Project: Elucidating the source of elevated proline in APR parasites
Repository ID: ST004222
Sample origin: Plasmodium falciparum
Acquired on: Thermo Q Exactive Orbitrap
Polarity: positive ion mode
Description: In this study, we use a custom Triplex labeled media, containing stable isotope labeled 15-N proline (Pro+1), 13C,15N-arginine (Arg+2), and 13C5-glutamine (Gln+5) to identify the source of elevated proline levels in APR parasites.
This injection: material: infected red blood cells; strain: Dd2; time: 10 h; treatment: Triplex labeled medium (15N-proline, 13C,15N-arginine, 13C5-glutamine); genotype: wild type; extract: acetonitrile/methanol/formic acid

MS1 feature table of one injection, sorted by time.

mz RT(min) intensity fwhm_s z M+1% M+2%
176.953 3.70 2.4e5 19 - - -
246.955 3.70 2.0e5 35 - - -
89.507 3.70 2.7e5 7 - - -
118.066 3.71 1.0e6 1 - - -
634.152 3.71 4.2e5 12 - - -
657.134 3.71 3.1e5 13 - - -
670.127 3.71 2.9e5 11 - - -
671.158 3.72 4.5e5 12 1 47 -
123.092 3.72 3.4e5 1 - - -
637.307 3.72 1.9e5 2 1 33 -
462.351 3.72 3.6e5 1 - - -
655.137 3.73 8.8e5 12 - - -
620.163 3.73 3.3e5 11 1 17 -
77.038 3.73 2.6e5 5 - - -
656.131 3.74 7.9e5 11 - - -
123.092 3.74 3.5e5 23 - - -
151.097 3.76 4.9e5 20 1 9 -
77.038 3.76 3.0e5 2 - - -
664.164 3.76 3.1e5 10 1 42 11
462.351 3.79 6.2e5 1 1 31 29
77.038 3.81 2.8e5 3 - - -
144.938 3.82 3.4e5 49 - - -
194.068 3.82 1.5e6 19 - - -
347.124 3.86 2.8e5 22 - - -
139.051 3.87 3.6e5 13 - - -
462.351 3.88 8.3e5 1 - - -
339.290 3.88 3.8e5 2 1 23 -
313.274 3.88 3.7e5 2 1 21 -
121.040 3.88 6.8e5 13 - - -
462.351 3.93 5.6e5 1 1 30 28
686.161 3.94 2.3e5 7 - - -
462.351 3.96 3.7e5 1 - - -
703.187 3.97 3.7e5 8 1 41 -
462.351 3.99 2.7e5 1 - - -
685.151 3.99 2.2e5 8 - - -
462.351 4.01 4.6e5 1 - - -
637.307 4.01 2.4e5 1 - - -
89.507 4.01 3.4e5 2 - - -
214.181 4.04 5.9e5 15 - - -
89.507 4.05 3.8e5 1 - - -
